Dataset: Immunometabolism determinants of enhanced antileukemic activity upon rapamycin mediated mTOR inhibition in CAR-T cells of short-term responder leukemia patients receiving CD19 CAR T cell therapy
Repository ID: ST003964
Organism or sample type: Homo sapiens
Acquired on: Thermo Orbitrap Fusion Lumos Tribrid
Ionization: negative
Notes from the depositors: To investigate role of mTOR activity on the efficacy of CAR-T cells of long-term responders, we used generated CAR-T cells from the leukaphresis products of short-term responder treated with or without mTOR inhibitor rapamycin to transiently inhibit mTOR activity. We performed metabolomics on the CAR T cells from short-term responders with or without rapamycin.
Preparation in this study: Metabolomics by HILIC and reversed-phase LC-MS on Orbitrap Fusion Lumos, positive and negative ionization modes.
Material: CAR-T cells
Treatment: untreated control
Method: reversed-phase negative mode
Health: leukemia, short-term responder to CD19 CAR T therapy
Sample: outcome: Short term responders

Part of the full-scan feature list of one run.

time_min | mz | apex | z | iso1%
16.64 | 377.0038 | 7.2e5 | - | -
16.64 | 436.9866 | 6.6e5 | - | -
16.64 | 392.9986 | 6.1e5 | - | -
16.64 | 613.0124 | 4.4e5 | - | -
16.64 | 342.9831 | 4.0e5 | - | -
16.64 | 579.0085 | 3.5e5 | - | -
16.64 | 470.9895 | 3.1e5 | - | -
16.64 | 540.9926 | 3.1e5 | - | -
16.64 | 486.9833 | 2.9e5 | - | -
16.64 | 416.9808 | 2.9e5 | - | -
16.64 | 200.9980 | 2.9e5 | - | -
16.64 | 761.0227 | 2.7e5 | - | -
16.64 | 375.0259 | 2.7e5 | - | -
16.64 | 423.0264 | 2.6e5 | - | -
16.64 | 515.0336 | 2.5e5 | - | -
16.64 | 331.0200 | 2.5e5 | - | -
16.65 | 435.0272 | 7.2e5 | - | -
16.65 | 497.0057 | 5.7e5 | - | -
16.66 | 404.9992 | 5.5e5 | - | -
16.66 | 575.0153 | 4.6e5 | - | -
16.66 | 715.0375 | 3.3e5 | - | -
16.66 | 729.0172 | 3.2e5 | - | -
16.66 | 379.1560 | 2.9e5 | - | -
16.66 | 599.0150 | 2.9e5 | - | -
16.66 | 330.9824 | 2.8e5 | - | -
16.66 | 584.9986 | 2.7e5 | - | -
16.66 | 390.9836 | 2.5e5 | - | -
16.66 | 547.0582 | 2.5e5 | - | -
16.67 | 579.0273 | 6.7e5 | - | -
16.67 | 488.9993 | 6.2e5 | - | -
16.67 | 434.9904 | 6.0e5 | - | -
16.67 | 597.0181 | 5.5e5 | - | -
16.67 | 448.9868 | 3.9e5 | - | -
16.67 | 450.9842 | 3.2e5 | - | -
16.67 | 625.0117 | 2.7e5 | - | -
16.67 | 438.9834 | 2.3e5 | - | -
16.68 | 587.0144 | 5.6e5 | - | -
16.68 | 344.9794 | 5.5e5 | - | -
16.68 | 543.0463 | 4.5e5 | - | -
16.68 | 661.0305 | 4.3e5 | - | -
16.68 | 627.0288 | 3.5e5 | - | -
16.68 | 391.0202 | 2.9e5 | - | -
16.68 | 208.9843 | 2.7e5 | - | -
16.68 | 456.0171 | 2.5e5 | - | -
16.69 | 526.9964 | 3.8e5 | - | -
16.69 | 277.0098 | 1.9e5 | - | -
16.70 | 280.9838 | 7.3e5 | - | -
16.70 | 569.0236 | 6.4e5 | - | -
16.70 | 528.9930 | 3.6e5 | - | -
16.70 | 603.0090 | 3.5e5 | - | -
16.70 | 665.0044 | 3.0e5 | - | -
16.70 | 525.0552 | 2.3e5 | - | -
16.71 | 420.9927 | 7.2e5 | - | -
16.71 | 553.0122 | 5.7e5 | - | -
16.71 | 543.0089 | 5.6e5 | - | -
16.71 | 388.9858 | 4.8e5 | - | -
16.71 | 744.5547 | 3.8e5 | - | -
16.71 | 559.0024 | 3.6e5 | - | -
16.71 | 482.9900 | 3.3e5 | - | -
16.71 | 599.0353 | 3.2e5 | - | -
16.71 | 363.0265 | 3.0e5 | - | -
16.71 | 372.9741 | 3.0e5 | - | -
16.71 | 421.0296 | 2.9e5 | - | -
16.71 | 571.0406 | 2.6e5 | - | -
16.71 | 775.0367 | 2.4e5 | - | -
16.71 | 285.0164 | 2.4e5 | - | -
16.72 | 424.9872 | 4.4e5 | - | -
16.72 | 224.9981 | 2.4e5 | - | -
16.73 | 442.9963 | 4.8e5 | - | -
16.73 | 523.0399 | 2.9e5 | - | -
16.73 | 563.0336 | 2.6e5 | - | -
16.73 | 677.0265 | 2.5e5 | - | -
16.73 | 212.9977 | 2.4e5 | - | -
16.74 | 197.0031 | 2.6e5 | - | -
16.74 | 589.0120 | 2.5e5 | - | -
16.74 | 553.0314 | 2.0e5 | - | -
16.75 | 180.9731 | 5.9e5 | - | -
16.75 | 304.9854 | 4.6e5 | - | -
16.75 | 383.1892 | 4.5e5 | - | -
16.75 | 627.0289 | 2.8e5 | - | -
16.75 | 591.0278 | 2.7e5 | - | -
16.75 | 113.9890 | 2.1e5 | - | -
16.76 | 245.1030 | 3.0e5 | - | -
16.76 | 715.0371 | 2.7e5 | - | -
16.76 | 615.0455 | 2.5e5 | - | -
16.77 | 722.5125 | 5.2e5 | 1 | 41
16.77 | 117.0193 | 2.7e5 | - | -
16.77 | 520.9098 | 2.3e5 | - | -
16.78 | 165.0409 | 4.3e5 | - | -
16.78 | 239.0597 | 4.2e5 | - | -
16.78 | 493.4259 | 3.2e5 | - | -
16.78 | 639.0280 | 3.1e5 | - | -
16.78 | 790.5385 | 2.3e5 | - | -
16.79 | 384.9351 | 6.2e5 | - | -
16.79 | 693.0353 | 2.9e5 | - | -
16.80 | 803.1960 | 4.7e5 | 1 | 69
16.80 | 452.9228 | 3.9e5 | - | -
16.80 | 273.1342 | 3.6e5 | - | -
16.80 | 259.1186 | 3.3e5 | - | -
16.80 | 201.0769 | 2.3e5 | - | -
16.80 | 345.1555 | 2.0e5 | - | -
16.80 | 113.9262 | 1.9e5 | - | -
16.81 | 227.0538 | 3.1e5 | - | -
16.81 | 201.1133 | 2.9e5 | - | -
16.81 | 131.0350 | 2.9e5 | - | -
16.81 | 183.9919 | 2.2e5 | - | -
16.81 | 545.0432 | 1.9e5 | - | -
16.81 | 116.9957 | 1.8e5 | - | -
16.82 | 549.5250 | 4.0e5 | - | -
16.82 | 805.1946 | 2.6e5 | - | -
16.82 | 171.0074 | 2.6e5 | - | -
16.82 | 748.5284 | 2.4e5 | - | -
16.82 | 241.1082 | 2.4e5 | - | -
16.82 | 138.0197 | 1.9e5 | - | -
16.82 | 745.5564 | 1.8e5 | - | -
16.82 | 185.0031 | 1.7e5 | - | -
16.82 | 132.9910 | 1.6e5 | - | -
16.83 | 145.0506 | 2.3e5 | - | -
16.85 | 331.1764 | 1.6e5 | - | -
16.85 | 150.0560 | 1.5e5 | - | -
16.86 | 263.0125 | 1.4e5 | - | -
16.87 | 253.0104 | 1.4e5 | - | -
16.88 | 398.8868 | 3.1e5 | - | -
16.88 | 464.8786 | 2.8e5 | - | -
16.89 | 330.8993 | 4.7e5 | - | -
16.90 | 262.9116 | 3.9e5 | - | -
16.90 | 544.8219 | 2.4e5 | - | -
16.90 | 359.1712 | 1.1e5 | - | -
16.91 | 226.9661 | 5.1e5 | - | -
16.91 | 478.8300 | 3.5e5 | - | -
16.91 | 130.9397 | 1.8e5 | - | -
16.91 | 294.9535 | 1.7e5 | - | -
16.91 | 442.8844 | 1.7e5 | - | -
16.91 | 546.8176 | 1.6e5 | - | -
16.92 | 306.9094 | 7.2e5 | - | -
16.92 | 476.8344 | 4.5e5 | - | -
16.92 | 104.9290 | 3.8e5 | - | -
16.92 | 390.8419 | 2.9e5 | - | -
16.92 | 392.8376 | 2.7e5 | - | -
16.92 | 490.7858 | 2.5e5 | - | -
16.92 | 374.8966 | 2.1e5 | - | -
16.92 | 136.8946 | 2.0e5 | - | -
16.92 | 150.9345 | 1.5e5 | - | -
16.93 | 408.8473 | 4.7e5 | - | -
16.93 | 344.8513 | 4.0e5 | - | -
16.93 | 148.9390 | 3.6e5 | - | -
16.93 | 308.9055 | 3.1e5 | - | -
16.93 | 130.9836 | 3.0e5 | - | -
16.93 | 488.7903 | 2.4e5 | - | -
16.93 | 196.9218 | 2.1e5 | - | -
16.93 | 330.8309 | 1.5e5 | - | -
16.93 | 492.7821 | 1.4e5 | - | -
16.93 | 272.9588 | 1.3e5 | - | -
16.93 | 407.1922 | 1.2e5 | - | -
16.94 | 410.8428 | 3.5e5 | - | -
16.94 | 150.9164 | 1.6e5 | - | -
16.94 | 356.8916 | 1.3e5 | - | -
16.95 | 390.8741 | 7.1e5 | - | -
16.95 | 538.8049 | 2.8e5 | - | -
16.95 | 540.8006 | 2.2e5 | - | -
16.95 | 332.8267 | 1.5e5 | - | -
16.95 | 454.8403 | 1.5e5 | - | -
16.95 | 299.1501 | 1.4e5 | - | -
16.95 | 193.9267 | 1.2e5 | - | -
16.96 | 288.9366 | 4.3e5 | - | -
16.96 | 392.8698 | 2.7e5 | - | -
16.96 | 470.8177 | 2.4e5 | - | -
16.96 | 472.8131 | 2.0e5 | - | -
16.97 | 347.1712 | 1.3e5 | - | -
16.97 | 850.5602 | 1.2e5 | - | -
16.97 | 223.0198 | 1.1e5 | - | -
16.98 | 304.9142 | 7.4e5 | - | -
16.98 | 146.9612 | 5.9e5 | - | -
16.98 | 324.8824 | 4.9e5 | - | -
16.98 | 178.9490 | 2.0e5 | - | -
16.98 | 118.9267 | 1.8e5 | - | -
16.98 | 460.8576 | 1.8e5 | - | -
16.98 | 319.8896 | 1.2e5 | - | -
16.98 | 606.7927 | 1.2e5 | - | -
16.98 | 526.9967 | 1.0e5 | - | -
16.99 | 129.9363 | 6.4e5 | - | -
16.99 | 458.8620 | 4.5e5 | - | -
16.99 | 177.9031 | 2.1e5 | - | -
16.99 | 440.8891 | 1.8e5 | - | -
16.99 | 452.8451 | 1.8e5 | - | -
16.99 | 337.8620 | 1.8e5 | - | -
16.99 | 520.8322 | 1.8e5 | - | -
16.99 | 246.8864 | 1.3e5 | - | -
16.99 | 588.8198 | 1.2e5 | - | -
16.99 | 513.0366 | 1.1e5 | - | -
17.00 | 310.9312 | 4.0e5 | - | -
17.00 | 372.9013 | 2.4e5 | - | -
17.00 | 160.9355 | 1.4e5 | - | -
17.00 | 119.9075 | 1.0e5 | - | -
17.01 | 526.8491 | 1.9e5 | - | -
17.01 | 491.0338 | 1.2e5 | - | -
17.02 | 802.5603 | 3.0e5 | - | -
17.02 | 164.9273 | 2.3e5 | - | -
17.02 | 770.5705 | 1.5e5 | - | -
17.02 | 154.9925 | 1.0e5 | - | -
17.03 | 452.4113 | 1.9e5 | - | -
17.03 | 853.5789 | 1.8e5 | - | -
17.03 | 856.6054 | 1.6e5 | - | -
17.03 | 387.2025 | 1.3e5 | - | -
17.03 | 599.0353 | 1.1e5 | - | -
17.03 | 243.1238 | 1.1e5 | - | -
17.03 | 363.8762 | 1.0e5 | - | -
17.04 | 189.9316 | 3.8e5 | - | -
17.04 | 378.9183 | 2.5e5 | - | -
17.04 | 145.9417 | 2.2e5 | - | -
17.04 | 175.0612 | 1.2e5 | - | -
17.04 | 257.1394 | 1.1e5 | - | -
17.04 | 431.2289 | 1.1e5 | - | -
17.05 | 187.0612 | 1.0e5 | - | -
17.05 | 806.5828 | 9.1e4 | - | -
17.05 | 461.2394 | 9.1e4 | - | -
17.05 | 227.0927 | 8.2e4 | - | -
17.06 | 243.0874 | 9.6e4 | - | -
17.06 | 379.1973 | 9.4e4 | - | -
17.06 | 233.0043 | 8.3e4 | - | -
17.07 | 826.5601 | 3.6e5 | 1 | 56
17.07 | 166.0510 | 2.8e5 | - | -
17.07 | 777.5486 | 1.9e5 | - | -
17.07 | 194.9058 | 1.5e5 | - | -
17.07 | 878.5916 | 1.3e5 | - | -
17.07 | 113.0608 | 9.9e4 | - | -
17.07 | 364.9855 | 9.8e4 | - | -
17.07 | 528.9937 | 9.8e4 | - | -
17.07 | 260.9970 | 9.8e4 | - | -
17.07 | 213.0768 | 9.8e4 | - | -
17.07 | 505.2655 | 9.8e4 | - | -
17.07 | 461.0435 | 9.7e4 | - | -
17.07 | 489.2710 | 9.6e4 | - | -
17.07 | 561.0186 | 9.4e4 | - | -
17.07 | 127.0401 | 9.3e4 | - | -
17.07 | 328.9855 | 9.0e4 | - | -
17.07 | 426.9837 | 8.5e4 | - | -
17.08 | 852.5753 | 3.2e5 | - | -
17.08 | 362.8754 | 3.0e5 | - | -
17.08 | 854.5900 | 2.8e5 | 1 | 52
17.08 | 828.5747 | 2.5e5 | 1 | 62
17.08 | 803.5639 | 1.5e5 | - | -
17.08 | 331.1400 | 1.1e5 | - | -
17.08 | 565.0489 | 1.1e5 | - | -
17.08 | 549.0000 | 1.1e5 | - | -
17.08 | 417.2132 | 1.0e5 | - | -
17.08 | 581.0060 | 9.3e4 | - | -
17.08 | 560.9994 | 9.2e4 | - | -
17.08 | 898.5787 | 9.1e4 | - | -
17.08 | 571.0030 | 8.4e4 | - | -
17.09 | 804.5756 | 6.8e5 | 1 | 52
17.09 | 313.1653 | 1.2e5 | - | -
17.09 | 607.0227 | 9.9e4 | - | -
17.09 | 627.0296 | 9.6e4 | - | -
17.09 | 589.0319 | 9.1e4 | - | -
17.09 | 289.1294 | 1.2e5 | - | -
17.09 | 287.1136 | 1.2e5 | - | -
17.09 | 227.0539 | 9.7e4 | - | -
17.09 | 273.0979 | 9.4e4 | - | -
17.10 | 776.5451 | 3.6e5 | - | -
17.10 | 231.0874 | 1.4e5 | - | -
17.10 | 824.5451 | 1.3e5 | - | -
17.10 | 242.1762 | 9.7e4 | - | -
17.10 | 778.5575 | 9.5e4 | - | -
17.11 | 748.5694 | 3.8e5 | 1 | 43
17.11 | 687.5450 | 1.3e5 | - | -
17.11 | 465.2342 | 9.9e4 | - | -
17.12 | 559.0412 | 1.1e5 | - | -
17.12 | 446.9062 | 9.3e4 | - | -
17.12 | 173.0031 | 8.4e4 | - | -
17.12 | 361.1504 | 7.9e4 | - | -
17.12 | 180.9894 | 7.9e4 | - | -
17.14 | 566.3464 | 2.2e5 | - | -
17.14 | 299.9193 | 2.2e5 | - | -
17.14 | 435.9581 | 1.6e5 | - | -
17.14 | 118.9269 | 1.6e5 | - | -
17.14 | 184.9160 | 9.4e4 | - | -
17.14 | 252.9908 | 8.9e4 | - | -
17.14 | 255.0874 | 8.8e4 | - | -
17.14 | 422.9904 | 8.5e4 | - | -
17.14 | 496.9870 | 8.0e4 | - | -
17.15 | 248.0800 | 2.5e5 | - | -
17.15 | 367.9065 | 1.1e5 | - | -
17.15 | 425.0245 | 9.3e4 | - | -
17.15 | 379.1558 | 9.2e4 | - | -
17.15 | 266.9876 | 8.9e4 | - | -
17.15 | 186.9988 | 8.7e4 | - | -
17.15 | 384.9354 | 8.3e4 | - | -
17.15 | 230.9879 | 8.1e4 | - | -
17.15 | 159.9794 | 7.7e4 | - | -
17.15 | 526.9970 | 7.5e4 | - | -
17.15 | 502.9963 | 7.1e4 | - | -
17.16 | 447.2239 | 1.1e5 | - | -
17.16 | 200.9979 | 7.5e4 | - | -
17.16 | 326.1877 | 1.5e5 | - | -
17.16 | 244.9852 | 9.3e4 | - | -
17.17 | 555.0290 | 1.0e5 | - | -
17.17 | 505.2653 | 9.9e4 | - | -
17.17 | 593.0067 | 9.5e4 | - | -
17.17 | 142.9926 | 7.7e4 | - | -
17.17 | 405.2134 | 7.3e4 | - | -
17.18 | 187.9418 | 2.8e5 | - | -
17.18 | 426.9838 | 8.0e4 | - | -
17.18 | 581.0063 | 7.2e4 | - | -
17.19 | 132.8678 | 4.0e5 | - | -
17.19 | 363.0268 | 8.0e4 | - | -
17.19 | 518.9897 | 7.8e4 | - | -
17.20 | 316.9481 | 1.6e5 | - | -
17.20 | 223.0199 | 8.2e4 | - | -
17.21 | 142.8967 | 1.1e5 | - | -
17.21 | 359.1712 | 8.8e4 | - | -
17.21 | 539.0350 | 8.5e4 | - | -
17.22 | 134.8653 | 2.6e5 | - | -
17.22 | 483.0279 | 8.4e4 | - | -
17.22 | 505.0318 | 8.4e4 | - | -
17.22 | 613.0130 | 7.9e4 | - | -
17.22 | 514.9965 | 7.2e4 | - | -
17.23 | 540.3308 | 2.2e5 | - | -
17.23 | 243.1601 | 7.1e4 | - | -
17.24 | 136.8629 | 1.2e5 | - | -
17.24 | 244.9854 | 8.4e4 | - | -
17.24 | 227.0926 | 8.2e4 | - | -
17.26 | 171.0663 | 1.3e5 | - | -
17.26 | 457.0313 | 8.4e4 | - | -
17.26 | 543.0283 | 6.9e4 | - | -
17.28 | 627.0292 | 7.4e4 | - | -
17.29 | 203.9367 | 1.1e5 | - | -
17.29 | 342.9830 | 1.0e5 | - | -
17.31 | 309.1741 | 1.1e5 | - | -
17.31 | 619.0219 | 7.7e4 | - | -
17.33 | 178.9490 | 7.0e4 | - | -
17.34 | 213.8797 | 8.0e4 | - | -
17.34 | 585.0192 | 7.6e4 | - | -
17.34 | 278.9876 | 7.0e4 | - | -
17.35 | 477.0374 | 7.0e4 | - | -
17.36 | 487.0025 | 7.1e4 | - | -
17.38 | 204.9565 | 1.1e5 | - | -
17.38 | 498.2893 | 7.1e4 | - | -
17.41 | 180.9894 | 8.2e4 | - | -
17.42 | 307.1585 | 7.3e4 | - | -
17.45 | 230.9559 | 3.0e5 | - | -
17.45 | 315.8335 | 9.0e4 | - | -
17.45 | 165.0194 | 7.8e4 | - | -
17.46 | 394.8909 | 1.1e5 | - | -
17.47 | 338.8591 | 7.7e4 | - | -
17.47 | 611.0339 | 7.0e4 | - | -
17.48 | 172.8306 | 1.8e5 | - | -
17.48 | 169.8341 | 1.2e5 | - | -
17.48 | 167.8367 | 9.1e4 | - | -
17.48 | 174.8287 | 8.0e4 | - | -
17.49 | 326.9034 | 1.3e5 | - | -
17.49 | 317.8304 | 7.0e4 | - | -
17.51 | 154.9742 | 2.4e5 | - | -
17.52 | 320.8866 | 1.2e5 | - | -
17.53 | 168.8363 | 2.2e5 | - | -
17.54 | 170.8333 | 3.1e5 | - | -
17.54 | 203.9367 | 8.9e4 | - | -
17.55 | 258.9157 | 1.8e5 | - | -
17.56 | 335.8910 | 1.3e5 | - | -
17.56 | 325.8623 | 1.0e5 | - | -
17.58 | 256.9551 | 2.2e5 | - | -
17.58 | 277.1443 | 9.3e4 | - | -
17.58 | 187.9288 | 9.5e4 | - | -
17.60 | 277.8765 | 9.7e4 | - | -
17.60 | 279.8565 | 7.8e4 | - | -
17.62 | 257.9135 | 1.9e5 | - | -
17.62 | 365.8844 | 1.7e5 | - | -
17.66 | 231.8712 | 1.4e5 | - | -
17.66 | 336.8587 | 8.7e4 | - | -
17.67 | 420.8414 | 2.1e5 | - | -
17.67 | 126.8810 | 1.4e5 | - | -
17.67 | 371.9008 | 1.4e5 | - | -
17.67 | 128.8781 | 9.7e4 | - | -
17.68 | 229.8743 | 4.4e5 | - | -
17.68 | 424.8183 | 9.9e4 | - | -
17.68 | 309.8567 | 9.9e4 | - | -
17.68 | 375.8778 | 9.1e4 | - | -
17.68 | 353.8960 | 7.5e4 | - | -
17.69 | 275.8795 | 2.5e5 | - | -
17.69 | 170.8709 | 1.9e5 | - | -
17.69 | 356.8306 | 1.2e5 | - | -
17.69 | 181.8976 | 7.3e4 | - | -
17.71 | 269.8447 | 7.4e4 | - | -
17.74 | 221.8425 | 4.4e5 | - | -
17.75 | 172.8679 | 1.3e5 | - | -
17.75 | 424.1145 | 1.3e5 | - | -
17.78 | 375.8434 | 1.2e5 | - | -
17.78 | 488.8285 | 9.9e4 | - | -
17.79 | 219.8454 | 6.8e5 | - | -
17.79 | 127.0012 | 1.5e5 | - | -
17.79 | 189.8699 | 1.2e5 | - | -
17.79 | 191.8665 | 7.9e4 | - | -
17.80 | 265.8509 | 4.6e5 | - | -
17.80 | 267.8478 | 3.6e5 | - | -
17.80 | 118.9265 | 9.4e4 | - | -
17.81 | 162.8392 | 5.6e5 | - | -
17.81 | 164.8362 | 1.8e5 | - | -
17.81 | 129.0193 | 1.2e5 | - | -
17.81 | 129.8673 | 8.7e4 | - | -
17.81 | 223.8395 | 8.7e4 | - | -
